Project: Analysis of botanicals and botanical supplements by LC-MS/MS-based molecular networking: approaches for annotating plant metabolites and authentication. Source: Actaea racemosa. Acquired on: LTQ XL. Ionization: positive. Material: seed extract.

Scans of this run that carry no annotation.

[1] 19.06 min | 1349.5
mz,intensity
624.1,5
624.8,2
625.5,10
626.7,7
684.8,12
685.6,69
686.6,82
687.7,10
688.7,6
1217.1,3
1229.1,13
1270.7,3
1289.0,100
1290.1,8
1304.8,5
1305.9,2
1330.9,8

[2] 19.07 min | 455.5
mz,intensity
173.2,2
187.3,3
197.1,2
199.2,2
201.1,2
213.2,3
239.1,3
249.3,2
251.3,4
289.2,2
295.3,3
303.3,2
310.9,2
313.4,3
321.3,12
335.4,2
337.3,3
339.4,21
349.4,3
353.4,2
359.4,19
365.4,5
367.5,2
377.4,31
381.7,2
383.3,5
395.4,6
401.5,3
409.5,4
413.4,3
419.4,12
427.6,4
437.5,100

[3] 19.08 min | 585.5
mz,intensity
171.1,3
187.2,3
191.2,5
213.2,3
225.3,3
227.2,6
239.2,7
245.3,6
247.3,3
253.4,3
267.3,3
291.2,3
309.4,3
319.2,5
321.5,3
337.4,6
351.5,3
361.2,5
379.4,8
389.4,3
405.4,4
407.4,4
417.5,17
423.5,25
435.4,61
439.4,3
451.6,3
453.6,89
525.4,11
527.6,4
541.5,4
549.4,4
555.6,37
557.7,3
567.5,100
570.3,3

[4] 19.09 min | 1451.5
mz,intensity
625.7,6
643.8,3
684.8,5
685.7,11
686.6,4
701.8,3
702.8,4
727.6,3
729.6,2
743.6,3
744.7,5
745.8,8
746.8,3
787.6,3
788.6,4
789.7,14
790.6,2
1319.3,2
1331.1,4
1332.1,3
1334.0,3
1347.0,4
1373.1,2
1389.1,5
1391.0,100
1392.0,44
1393.2,6
1394.1,3
1407.1,44
1433.0,19
1434.2,2

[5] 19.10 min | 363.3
mz,intensity
156.9,10
170.9,11
185.2,18
209.2,23
211.2,19
221.1,11
223.0,10
225.0,23
227.3,14
235.4,18
237.2,17
239.3,27
240.3,17
241.2,13
251.2,31
253.1,14
257.1,10
261.3,11
263.2,21
265.2,29
267.1,16
275.3,13
277.2,24
279.3,19
289.2,25
293.2,15
303.3,16
305.3,16
307.3,46
319.3,29
320.4,14
321.3,26
333.4,13
334.6,10
335.4,14
345.4,100

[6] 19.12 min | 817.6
mz,intensity
287.2,2
417.6,10
435.5,17
453.5,3
477.5,6
495.3,7
513.7,3
551.6,2
569.7,4
581.6,2
599.5,8
685.6,13
699.6,2
713.7,8
729.6,6
739.6,10
755.7,10
756.8,10
757.6,100
772.9,11
773.7,34
785.7,6
798.8,18
799.6,39

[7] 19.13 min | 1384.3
mz,intensity
503.4,11
507.7,7
579.5,14
611.6,6
639.4,5
643.5,5
645.6,14
667.7,6
737.4,19
765.7,12
831.6,19
841.7,9
939.7,5
950.6,6
971.7,7
978.7,13
1042.2,5
1097.4,7
1170.1,7
1204.2,11
1209.0,6
1213.7,5
1221.5,35
1248.1,4
1269.9,17
1277.5,7
1280.2,12
1298.0,8
1308.0,13
1322.0,16
1324.1,58
1326.4,12
1337.7,11
1340.1,100
1352.0,4
1366.0,53

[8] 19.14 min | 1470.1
mz,intensity
552.7,2
612.5,2
665.7,5
684.9,3
686.6,3
702.8,10
705.3,3
721.7,3
745.8,4
746.6,10
772.6,3
787.5,2
791.7,2
1122.8,3
1123.9,3
1148.2,2
1168.7,2
1179.7,3
1184.0,12
1269.1,4
1324.3,2
1332.2,3
1338.2,3
1352.3,3
1366.0,8
1382.1,2
1391.9,4
1407.8,2
1408.5,3
1410.1,53
1411.8,6
1426.0,32
1439.8,4
1452.0,100
1452.7,9

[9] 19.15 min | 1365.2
mz,intensity
415.2,5
495.5,11
640.6,7
671.4,10
675.7,11
683.6,6
703.7,5
707.6,7
728.7,4
743.7,4
747.7,11
755.6,13
797.8,13
1000.0,4
1036.9,4
1039.7,4
1053.7,4
1055.4,8
1062.9,5
1079.6,4
1136.1,5
1202.8,22
1245.1,12
1259.1,14
1274.8,15
1275.8,4
1290.9,16
1296.6,5
1304.3,25
1305.2,100
1306.2,8
1306.9,5
1321.0,40
1328.7,5
1333.0,17
1347.1,46

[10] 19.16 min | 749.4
mz,intensity
417.5,3
435.5,7
439.5,8
453.3,4
467.6,4
495.5,4
501.4,2
513.6,4
523.6,14
531.3,6
551.7,6
587.8,3
599.5,3
617.6,3
623.5,6
645.6,7
646.5,3
653.6,7
663.5,5
665.6,3
671.1,8
671.8,6
673.6,4
677.7,3
685.7,3
688.1,7
689.4,6
691.6,11
704.6,15
705.5,16
717.9,2
722.1,3
725.1,3
729.8,5
730.7,12
731.7,100

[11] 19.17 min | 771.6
mz,intensity
517.6,3
535.6,5
552.6,2
553.7,12
649.7,8
666.9,2
667.6,16
685.7,3
693.6,5
709.7,30
711.6,12
726.6,11
727.6,88
753.5,100

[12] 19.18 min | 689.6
mz,intensity
201.1,6
223.2,3
233.2,3
251.3,5
253.3,3
255.3,3
267.3,3
269.2,3
281.2,3
307.4,3
345.5,6
347.4,7
349.5,5
363.4,8
365.4,6
367.6,4
381.5,11
383.6,8
395.4,4
399.4,26
417.5,24
435.4,33
453.4,100
471.6,10
530.9,3
557.6,6
599.6,3
611.6,5
617.4,7
627.5,16
629.0,14
629.7,55
645.7,32
661.6,6
671.6,64
689.7,5

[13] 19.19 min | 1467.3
mz,intensity
623.8,3
684.7,6
701.6,3
727.5,2
744.6,3
787.9,3
803.7,2
804.9,5
1179.0,2
1331.0,3
1335.0,3
1346.9,6
1349.1,6
1363.0,5
1381.1,2
1389.0,10
1405.3,4
1406.4,3
1407.1,100
1408.2,2
1409.2,8
1423.0,20
1449.0,71

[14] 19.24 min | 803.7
mz,intensity
567.7,3
585.5,7
667.6,3
681.6,4
685.6,3
699.6,19
717.6,4
725.6,4
727.6,2
741.0,2
741.7,27
743.6,20
759.6,91
767.6,4
785.6,100

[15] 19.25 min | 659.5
mz,intensity
441.6,2
450.4,2
467.6,3
479.6,35
493.5,8
495.7,3
497.3,8
509.5,6
527.5,9
539.6,8
555.5,12
563.9,2
569.7,6
571.6,3
573.5,3
581.5,5
584.2,3
587.6,7
597.7,3
599.5,12
600.7,13
601.6,8
615.6,9
627.9,4
641.6,100
659.6,14

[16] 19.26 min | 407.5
mz,intensity
251.2,5
253.1,6
269.4,4
295.2,100
296.2,21
309.2,94
310.2,17
323.7,2
325.3,79
326.2,10
333.3,4
334.4,2
335.3,3
347.4,4
349.4,12
350.2,6
363.3,3
389.5,15
407.1,8

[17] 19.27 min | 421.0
mz,intensity
149.1,9
157.1,10
159.1,8
187.4,11
189.2,14
197.2,12
213.2,29
215.2,9
222.2,8
227.1,8
239.2,11
253.2,19
257.3,10
271.2,8
281.3,7
293.3,31
294.2,8
311.3,11
313.3,10
322.4,19
323.3,7
333.3,10
335.4,14
349.5,18
361.4,16
362.1,7
364.4,11
377.4,7
379.5,11
389.5,8
390.7,13
391.4,20
393.4,20
402.4,37
403.4,100
421.3,7

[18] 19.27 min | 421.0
mz,intensity
144.9,8
173.2,8
187.1,11
218.4,9
222.1,13
227.2,17
239.4,8
243.4,11
253.3,18
267.2,9
293.2,16
295.4,10
297.1,10
311.4,9
319.3,17
329.3,8
333.5,23
335.5,22
347.4,26
349.5,22
358.4,12
360.0,8
361.0,17
363.4,14
375.3,10
377.3,10
378.3,11
379.5,12
388.8,15
391.3,34
392.8,13
399.4,10
400.5,9
402.4,65
403.4,100
406.4,9

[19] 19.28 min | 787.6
mz,intensity
536.6,2
551.6,30
569.6,97
665.6,3
683.6,9
701.8,3
725.6,43
727.7,3
742.5,5
743.6,100
769.6,71

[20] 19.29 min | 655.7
mz,intensity
391.3,2
453.5,2
459.5,6
475.5,100
476.6,28
477.6,4
493.5,25
494.6,3
499.5,3
527.5,4
535.6,18
536.7,5
551.5,4
565.6,7
569.6,31
570.6,4
593.9,5
595.4,3
597.7,3
611.7,12
623.5,3
625.7,6
626.8,4
627.6,3
637.5,18
638.5,8
655.6,20

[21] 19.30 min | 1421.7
mz,intensity
551.5,7
552.4,3
569.4,12
570.6,8
655.8,7
656.7,5
684.6,3
695.7,2
725.6,9
726.6,9
743.6,8
744.6,8
769.6,4
770.7,4
787.6,94
788.6,100
1377.1,2
1403.0,2

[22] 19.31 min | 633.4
mz,intensity
223.1,11
251.3,14
317.0,20
327.5,23
405.4,4
411.1,8
441.5,11
443.2,21
471.5,5
487.5,11
489.5,5
501.8,38
511.8,20
543.3,42
549.5,34
559.3,8
563.8,5
573.4,19
579.4,7
585.3,12
589.6,24
600.7,12
603.6,37
615.4,100
627.7,28
633.4,5

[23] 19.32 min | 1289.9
mz,intensity
477.5,9
527.6,4
554.6,9
655.7,83
656.7,69
657.6,15
679.6,6
685.9,4
715.7,4
745.7,11
777.9,10
836.8,15
933.6,17
1053.9,23
1093.8,16
1110.2,63
1127.9,100
1131.8,39
1167.9,15
1169.9,36
1190.0,6
1199.0,12
1204.3,36
1219.3,11
1220.3,36
1232.1,20
1244.3,9
1259.9,31
1272.1,10
1289.6,39

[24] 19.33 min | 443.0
mz,intensity
130.0,12
152.2,5
162.9,6
172.1,8
186.2,4
217.5,4
226.9,7
229.1,12
274.4,4
279.3,12
280.6,6
292.0,6
293.2,5
311.3,5
317.4,6
329.3,6
341.7,23
343.3,18
365.5,6
369.0,45
370.4,6
373.4,15
384.7,8
396.4,4
397.4,9
398.4,4
399.3,5
406.4,14
407.6,13
410.3,4
412.8,22
413.5,11
424.6,100
425.5,68
433.8,7
442.7,10

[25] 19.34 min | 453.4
mz,intensity
159.1,4
161.1,5
173.1,6
175.2,5
179.1,4
187.2,10
189.1,7
201.2,20
213.2,4
215.1,4
217.3,4
227.2,5
229.1,5
241.2,6
247.1,4
253.2,6
255.3,5
293.4,4
295.3,5
297.5,5
313.4,5
321.3,6
323.4,17
325.5,4
337.4,5
349.5,11
359.4,4
365.4,5
377.5,13
379.4,4
381.4,5
395.5,15
399.4,4
407.5,6
417.4,26
435.5,100

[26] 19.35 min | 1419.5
mz,intensity
489.5,2
507.4,4
549.8,2
567.5,16
568.5,7
655.6,52
656.6,41
681.5,6
682.6,6
709.6,2
723.7,4
725.1,2
725.8,3
726.7,4
741.7,6
742.7,10
768.8,3
785.7,97
786.6,100
1359.1,6
1360.1,3
1375.1,16

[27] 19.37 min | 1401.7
mz,intensity
491.6,2
533.9,5
551.6,5
651.7,2
655.7,10
656.6,3
665.6,5
708.9,4
725.6,3
750.6,3
767.8,5
769.8,18
844.6,4
846.0,2
925.4,2
1182.9,4
1183.7,4
1224.1,3
1238.0,3
1240.1,3
1258.0,3
1267.0,4
1297.1,21
1298.1,22
1299.7,3
1309.9,4
1339.7,6
1341.0,35
1342.0,61
1356.0,3
1357.0,45
1358.1,100
1372.0,7
1382.6,6
1384.2,6

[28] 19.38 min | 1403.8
mz,intensity
551.5,12
552.5,8
635.6,2
655.6,100
656.6,82
665.5,8
666.6,6
725.5,11
726.6,10
769.6,73
770.7,84
1184.7,2
1299.0,4
1343.0,4
1344.1,3
1359.0,29
1360.2,10

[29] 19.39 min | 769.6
mz,intensity
491.6,4
533.6,3
551.5,41
605.6,5
655.6,2
665.6,46
683.6,7
709.6,18
725.6,100

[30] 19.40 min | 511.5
mz,intensity
229.2,3
249.3,3
277.3,5
287.2,3
291.3,4
293.3,5
297.5,3
305.4,3
307.4,3
309.4,4
315.2,4
319.4,6
327.4,4
333.5,5
335.3,4
337.4,5
343.4,6
353.4,4
359.3,4
361.4,12
363.4,3
375.4,4
377.4,9
379.4,20
393.4,6
395.5,10
397.5,36
411.4,10
415.4,18
433.5,100
435.5,4
451.4,93
452.7,3
453.5,4
475.5,3
493.6,43
